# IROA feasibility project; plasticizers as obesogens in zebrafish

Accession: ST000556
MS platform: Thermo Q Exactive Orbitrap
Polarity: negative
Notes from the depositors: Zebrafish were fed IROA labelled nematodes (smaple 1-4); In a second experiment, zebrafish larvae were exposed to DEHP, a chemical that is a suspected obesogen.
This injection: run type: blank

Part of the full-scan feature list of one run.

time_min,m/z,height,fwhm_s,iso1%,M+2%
14.84,381.163,9.1e3,2,-,-
14.85,311.201,5.5e4,3,24,-
14.85,870.545,1.4e4,52,-,-
14.85,149.046,9.4e3,4,-,-
14.85,191.931,8.4e3,5,-,-
14.86,297.244,1.9e4,3,13,-
14.86,90.998,1.7e4,5,-,-
14.86,829.641,9.1e3,8,-,-
14.87,879.219,1.0e4,14,-,-
14.88,869.180,9.9e3,11,-,-
14.88,829.584,6.8e4,184,-,-
14.88,180.900,3.4e4,143,-,-
14.89,299.259,2.7e4,3,21,-
14.89,326.902,1.4e4,129,-,-
14.91,92.007,6.1e4,8,-,-
14.91,871.554,8.4e3,22,-,-
14.92,112.989,5.3e4,9,-,-
14.93,82.971,1.4e4,14,-,-
14.94,162.839,4.3e4,108,-,-
14.95,896.563,1.4e4,25,-,-
14.95,878.218,1.2e4,23,-,-
14.95,249.149,3.2e4,3,-,-
14.96,164.836,1.5e4,76,-,-
14.96,128.878,1.5e4,84,-,-
14.97,297.244,5.8e4,3,15,-
14.97,182.896,1.1e4,57,-,-
14.98,838.597,3.7e4,152,-,-
14.99,481.105,1.7e4,7,-,-
14.99,829.641,1.2e4,5,-,-
15.00,896.560,1.3e4,5,-,-
15.01,112.999,4.3e4,4,-,-
15.03,816.573,9.3e3,9,-,-
15.04,90.999,1.5e4,2,-,-
15.04,758.048,3.8e4,3,41,26
15.04,741.058,2.1e4,3,49,34
15.04,136.910,2.1e4,121,-,-
15.04,731.031,1.3e4,2,-,-
15.05,826.558,1.3e4,60,-,-
15.05,264.161,1.1e4,3,-,-
15.06,163.063,1.9e4,1,-,-
15.06,147.067,1.3e4,2,-,-
15.06,175.062,9.8e3,1,-,-
15.06,186.079,9.5e3,1,-,-
15.06,150.067,9.2e3,2,-,-
15.06,107.025,8.5e3,3,-,-
15.06,339.291,1.2e4,3,22,-
15.06,123.056,9.7e3,3,-,-
15.07,92.007,6.2e4,4,-,-
15.07,240.910,1.4e4,89,-,-
15.08,299.260,2.3e4,3,22,-
15.09,803.561,6.7e4,179,34,-
15.09,297.244,4.9e4,3,20,-
15.09,271.228,6.2e4,3,17,-
15.12,92.007,5.9e4,1,-,-
15.12,896.559,1.3e4,6,-,-
15.13,170.871,3.2e4,122,-,-
15.13,829.641,1.1e4,5,-,-
15.13,269.212,4.0e4,3,18,-
15.14,220.853,1.9e4,107,-,-
15.15,92.007,5.9e4,7,-,-
15.15,160.842,4.3e4,115,-,-
15.15,125.036,1.1e4,9,-,-
15.15,230.882,1.1e4,67,-,-
15.16,852.578,1.2e4,77,-,-
15.17,896.571,1.3e4,2,-,-
15.18,334.253,1.6e4,3,-,-
15.19,344.280,2.3e4,3,21,-
15.20,829.652,1.0e4,3,-,-
15.21,264.161,1.8e4,4,12,-
15.21,147.068,9.5e3,5,-,-
15.23,82.029,8.7e3,1,-,-
15.23,297.244,1.6e4,3,26,-
15.24,611.160,5.4e4,4,36,17
15.25,159.067,1.2e4,5,-,-
15.26,816.577,9.0e3,16,-,-
15.27,829.652,1.3e4,11,-,-
15.28,172.868,2.4e4,106,-,-
15.29,90.981,1.0e4,122,-,-
15.31,92.007,5.8e4,14,-,-
15.31,429.285,1.0e4,2,-,-
15.32,91.030,3.2e4,75,-,-
15.32,147.067,9.8e3,2,-,-
15.32,299.259,1.7e4,3,17,-
15.34,264.161,1.1e4,5,17,-
15.35,816.572,9.9e3,2,-,-
15.35,87.008,1.3e4,32,-,-
15.36,768.558,9.3e3,8,-,-
15.36,222.850,1.4e4,95,-,-
15.36,752.556,9.1e3,9,-,-
15.37,170.047,8.7e3,1,-,-
15.41,82.971,1.5e4,34,-,-
15.41,92.928,2.5e4,85,-,-
15.41,870.552,1.2e4,2,-,-
15.42,297.244,1.5e4,3,33,-
15.42,94.980,1.7e4,159,-,-
15.42,127.051,9.1e3,2,-,-
15.43,428.208,1.1e4,2,-,-
15.44,816.583,1.1e4,2,-,-
15.44,220.147,6.0e4,3,15,-
15.44,790.564,9.2e3,10,-,-
15.45,830.582,2.4e4,168,-,-
15.45,491.180,1.1e4,29,-,-
15.47,107.025,1.4e4,5,-,-
15.47,144.057,1.2e4,8,-,-
15.47,138.067,1.1e4,3,-,-
15.47,175.062,1.1e4,3,-,-
15.47,186.078,9.3e3,3,-,-
15.47,198.078,8.9e3,1,-,-
15.48,896.563,1.5e4,26,-,-
15.48,309.146,1.2e4,9,-,-
15.49,787.568,9.0e3,3,-,-
15.49,112.989,5.1e4,3,-,-
15.50,490.185,8.8e3,32,-,-
15.52,829.652,1.2e4,3,-,-
15.52,91.022,1.6e4,20,-,-
15.53,829.641,8.9e3,7,-,-
15.55,816.575,1.3e4,15,-,-
15.55,186.079,9.2e3,1,-,-
15.57,91.030,3.0e4,9,-,-
15.59,112.989,5.1e4,3,-,-
15.59,768.556,1.2e4,13,-,-
15.61,829.641,8.7e3,3,-,-
15.61,137.967,8.5e3,4,-,-
15.62,309.146,1.2e4,4,-,-
15.63,132.031,9.2e3,2,-,-
15.63,870.544,1.4e4,51,-,-
15.64,297.244,1.6e4,3,-,-
15.64,829.652,1.1e4,9,-,-
15.65,813.582,2.5e4,127,-,-
15.66,943.205,9.3e3,21,77,-
15.67,855.597,1.3e4,61,-,-
15.67,581.138,6.8e4,3,57,40
15.67,211.046,1.2e4,5,-,-
15.68,297.047,2.8e4,4,26,-
15.68,285.065,1.8e4,3,12,-
15.68,225.025,1.3e4,3,-,-
15.68,359.084,9.7e3,2,-,-
15.68,91.022,5.2e4,4,-,-
15.68,571.111,3.8e4,3,50,64
15.68,224.027,2.2e4,3,-,-
15.68,839.600,2.0e4,109,-,-
15.69,896.562,1.2e4,17,-,-
15.69,92.007,5.9e4,54,-,-
15.70,953.230,1.2e4,24,-,-
15.71,91.030,2.8e4,3,-,-
15.71,850.563,9.9e3,34,-,-
15.72,138.067,8.7e3,5,-,-
15.74,952.239,1.4e4,25,-,-
15.75,568.839,8.8e3,3,-,-
15.75,812.581,4.6e4,128,-,-
15.76,951.237,1.4e4,22,-,-
15.76,829.641,8.7e3,4,-,-
15.76,108.031,9.4e3,7,-,-
15.76,132.031,8.7e3,3,-,-
15.77,941.202,8.6e3,15,-,-
15.78,104.025,9.9e3,1,-,-
15.79,870.555,1.1e4,3,-,-
15.79,363.176,1.2e4,3,-,-
15.79,768.556,8.9e3,7,-,-
15.80,295.189,3.4e4,3,18,-
15.80,431.165,9.7e3,3,-,-
15.80,227.202,8.1e4,3,16,-
15.80,445.177,1.9e4,92,-,-
15.82,375.276,9.5e3,3,-,-
15.82,365.246,1.1e4,3,-,-
15.83,829.652,1.0e4,3,-,-
15.83,790.563,8.5e3,10,-,-
15.84,173.082,9.0e3,4,-,-
15.84,814.584,9.0e3,10,-,-
15.86,84.990,1.6e4,78,-,-
15.86,840.593,9.0e3,8,-,-
15.87,455.206,2.8e4,85,-,-
15.90,159.067,1.6e4,3,-,-
15.90,107.025,1.3e4,8,-,-
15.90,95.025,1.1e4,16,-,-
15.90,150.067,1.1e4,1,-,-
15.90,113.035,9.3e3,9,-,-
15.90,123.902,9.0e3,17,-,-
15.90,104.025,8.3e3,1,-,-
15.90,97.040,1.2e4,3,-,-
15.90,894.410,1.1e4,36,-,-
15.90,82.029,9.3e3,1,-,-
15.92,829.652,9.3e3,8,-,-
15.93,434.861,8.3e3,4,-,-
15.94,148.051,2.5e4,6,-,-
15.94,186.078,1.6e4,1,-,-
15.94,501.210,1.3e4,130,-,-
15.94,198.078,9.5e3,1,-,-
15.94,121.041,8.7e3,4,-,-
15.94,175.062,1.3e4,2,-,-
15.95,498.216,1.3e4,128,-,-
15.97,91.030,3.1e4,19,-,-
15.97,83.036,1.7e4,52,-,-
15.98,297.244,1.7e4,3,-,-
15.98,457.184,5.4e4,5,27,5
15.99,169.052,9.1e3,6,-,-
16.00,456.207,1.0e4,9,-,-
16.00,325.185,8.4e3,3,-,-
16.02,829.652,9.3e3,1,-,-
16.03,423.178,8.6e3,11,-,-
16.05,490.185,8.7e3,12,-,-
16.06,90.009,1.6e4,2,-,-
16.06,82.971,1.4e4,35,-,-
16.07,855.586,9.5e3,2,-,-
16.08,375.276,2.0e4,4,31,-
16.08,253.217,5.2e4,3,18,-
16.08,365.246,2.7e4,4,26,32
16.08,321.204,9.1e3,3,-,-
16.10,896.561,1.4e4,31,-,-
16.14,578.870,1.6e4,55,-,-
16.15,208.072,8.5e3,32,-,-
16.16,896.570,1.3e4,5,-,-
16.17,82.971,1.3e4,4,-,-
16.17,159.043,9.5e3,3,-,-
16.18,98.949,8.5e3,2,-,-
16.19,186.079,1.3e4,1,-,-
16.19,150.067,1.1e4,5,-,-
16.19,870.554,1.1e4,3,-,-
16.19,91.030,2.9e4,5,-,-
16.20,386.197,5.0e4,3,30,-
16.20,92.928,3.0e4,47,-,-
16.21,173.082,8.9e3,5,-,-
16.21,82.041,1.0e4,2,-,-
16.22,787.568,1.2e4,62,-,-
16.22,523.155,3.1e4,5,35,48
16.22,550.171,1.5e4,5,-,-
16.23,279.233,3.7e4,3,25,-
16.26,870.555,1.1e4,2,-,-
16.27,477.166,9.5e3,11,-,-
16.27,163.063,3.3e4,2,-,-
16.27,124.051,2.5e4,18,-,-
16.27,175.062,1.2e4,4,-,-
16.27,104.025,1.1e4,2,-,-
16.27,138.067,1.1e4,3,-,-
16.27,161.046,9.9e3,4,-,-
16.28,109.041,5.9e4,45,8,-
16.28,122.036,3.1e4,18,-,-
16.28,136.051,2.8e4,19,-,-
16.28,149.047,1.6e4,3,-,-
16.28,107.025,1.5e4,8,-,-
16.28,186.078,1.3e4,2,-,-
16.28,123.056,1.1e4,5,-,-
16.28,241.217,9.4e3,3,-,-
16.28,150.067,9.0e3,3,-,-
16.28,113.035,1.1e4,3,-,-
16.30,829.641,8.8e3,11,-,-
16.32,407.205,2.1e4,5,22,-
16.33,329.270,1.1e4,7,-,-
16.34,351.252,1.9e4,8,-,-
16.34,161.046,8.4e3,2,-,-
16.35,120.032,9.2e3,6,-,-
16.38,297.244,1.7e4,3,15,-
16.38,870.542,9.3e3,6,-,-
16.39,870.554,1.2e4,16,-,-
16.41,299.259,9.9e3,5,-,-
16.43,150.067,1.5e4,4,-,-
16.43,125.036,1.2e4,23,-,-
16.43,186.078,9.6e3,9,-,-
16.43,134.072,8.5e3,2,-,-
16.44,833.610,1.3e4,29,-,-
16.44,192.929,9.3e3,7,-,-
16.44,829.652,8.9e3,2,-,-
16.45,786.563,2.0e4,88,-,-
16.46,127.051,1.0e4,9,-,-
16.47,386.197,1.1e4,2,-,-
16.47,82.029,9.9e3,3,-,-
16.50,726.542,2.1e4,39,-,-
16.51,241.218,1.5e4,3,-,-
16.52,727.546,1.1e4,26,-,-
16.53,879.602,3.0e4,3,-,-
16.53,121.041,8.9e3,5,-,-
16.53,491.180,8.8e3,12,21,-
16.54,578.865,1.5e4,3,-,-
16.54,829.652,9.3e3,3,-,-
16.56,896.570,1.0e4,4,-,-
16.57,562.896,1.7e4,73,-,-
16.58,426.924,2.6e4,113,-,-
16.58,893.408,2.1e4,54,-,-
16.59,500.213,1.9e4,116,-,-
16.59,490.185,9.3e3,9,-,-
16.59,279.233,9.7e3,2,-,-
16.60,83.036,1.9e4,33,-,-
16.61,855.597,1.8e4,45,39,-
16.62,803.626,2.0e4,65,-,-
16.62,499.211,5.4e4,154,-,-
16.64,92.007,5.5e4,28,-,-
16.65,333.937,1.2e4,24,-,-
16.68,89.024,2.1e4,87,-,-
16.69,645.129,4.9e4,3,59,65
16.69,166.040,3.7e4,9,10,-
16.69,649.127,1.1e4,2,44,-
16.69,359.085,1.1e4,3,-,-
16.69,659.155,8.5e3,3,-,-
16.70,91.022,6.8e4,3,-,-
16.70,297.047,3.4e4,3,24,15
16.70,149.009,9.5e3,4,-,-
16.71,211.046,1.6e4,6,-,-
16.74,897.564,8.7e3,4,-,-
16.75,494.912,2.1e4,71,-,-
16.75,385.938,9.2e3,9,-,-
16.76,126.905,1.2e4,28,-,-
16.76,855.656,5.0e4,62,54,23
16.76,407.205,1.8e4,4,32,-
16.77,429.303,3.1e4,8,32,-
16.77,879.590,4.4e4,23,-,-
16.78,144.040,8.6e3,1,-,-
16.78,208.934,8.5e3,12,-,-
16.78,105.001,1.1e4,6,-,-
16.79,84.990,2.1e4,41,-,-
16.79,112.015,1.0e4,16,-,-
16.79,803.194,9.3e3,5,-,-
16.79,829.641,9.2e3,6,-,-
16.80,880.597,2.1e4,31,-,-
16.80,512.878,1.3e4,26,-,-
16.80,208.073,1.1e4,21,-,-
16.80,181.977,1.0e4,25,-,-
16.81,168.989,1.6e4,29,-,-
16.81,83.036,2.4e4,24,-,-
16.81,137.987,1.9e4,34,-,-
16.81,157.011,1.5e4,46,-,-
16.83,854.590,3.9e4,68,-,-
16.83,114.990,3.7e4,593,-,-
16.83,500.854,1.6e4,27,-,-
16.84,879.601,4.6e4,5,-,-
16.84,138.988,1.2e4,20,-,-
16.84,896.568,1.2e4,15,-,-
16.84,262.976,1.2e4,23,-,-
16.84,210.010,9.1e3,8,-,-
16.85,142.982,1.9e4,161,-,-
16.85,917.346,9.3e3,10,-,-
16.85,915.346,9.0e3,16,-,-
16.85,490.823,8.6e3,3,-,-
16.86,452.921,6.5e4,242,-,-
16.86,94.924,2.8e4,24,-,-
16.86,578.870,2.4e4,26,-,-
16.86,630.885,1.4e4,30,-,-
16.86,184.984,1.0e4,29,-,-
16.86,520.909,4.1e4,116,13,-
16.86,228.903,2.4e4,24,-,-
16.86,112.955,1.9e4,27,-,-
16.86,946.580,1.3e4,22,-,-
16.87,112.998,6.8e4,14,-,-
16.87,92.007,5.5e4,2,-,-
16.87,121.944,4.6e4,29,-,-
16.87,144.992,2.6e4,101,-,-
16.87,164.836,1.3e4,19,-,-
16.87,138.860,1.1e4,23,-,-
16.87,536.179,9.1e3,20,-,-
16.87,168.003,8.4e3,13,-,-
16.87,218.986,1.4e4,49,-,-
16.87,82.040,1.1e4,17,-,-
16.88,249.964,1.4e4,75,-,-
16.88,128.878,1.1e4,17,-,-
16.88,130.957,1.0e4,15,-,-
16.88,148.063,8.7e3,7,-,-
16.88,144.020,8.5e3,7,-,-
16.88,230.900,1.7e4,24,-,-
16.88,141.020,1.1e4,3,-,-
16.88,580.866,9.2e3,16,-,-
16.88,101.980,8.9e3,21,-,-
16.89,93.020,4.0e4,13,-,-
16.89,926.384,1.9e4,53,-,-
16.89,286.862,1.2e4,18,-,-
16.89,141.067,5.8e4,89,9,-
16.89,87.008,1.9e4,27,-,-
16.89,552.868,1.6e4,35,-,-
16.90,170.944,4.8e4,34,-,-
16.90,240.928,3.3e4,100,-,-
16.90,364.878,2.2e4,24,-,-
16.90,212.979,1.5e4,20,-,-
16.91,92.928,3.9e4,20,-,-
16.91,432.864,1.7e4,26,-,-
16.91,434.861,1.3e4,15,-,-
16.91,265.951,1.0e4,42,-,-
16.91,80.974,3.6e4,243,-,-
16.91,489.182,2.4e4,146,-,-
16.91,154.037,1.9e4,22,-,-
16.91,172.958,1.2e4,24,-,-
16.91,86.986,8.4e3,2,-,-
16.93,172.941,2.0e4,27,-,-
16.93,570.839,9.4e3,7,-,-
16.93,925.383,2.8e4,73,-,-
16.94,374.908,5.5e4,120,-,-
16.94,510.879,3.3e4,35,-,-
16.94,178.842,1.7e4,29,-,-
16.94,620.856,1.1e4,17,-,-
16.94,146.072,9.4e3,3,-,-
16.94,100.004,1.3e4,16,-,-
16.94,870.554,1.2e4,23,-,-
16.95,416.894,2.0e4,101,-,-
16.95,317.951,1.3e4,7,-,-
16.95,288.859,1.2e4,17,-,-
16.95,804.632,1.1e4,33,-,-
16.95,103.976,1.0e4,15,-,-
16.95,636.827,1.0e4,13,-,-
16.96,366.874,1.6e4,24,-,-
16.96,114.019,1.1e4,18,-,-
16.96,75.008,8.4e3,2,-,-
16.96,118.993,5.5e4,124,-,-
16.96,176.843,1.7e4,25,-,-
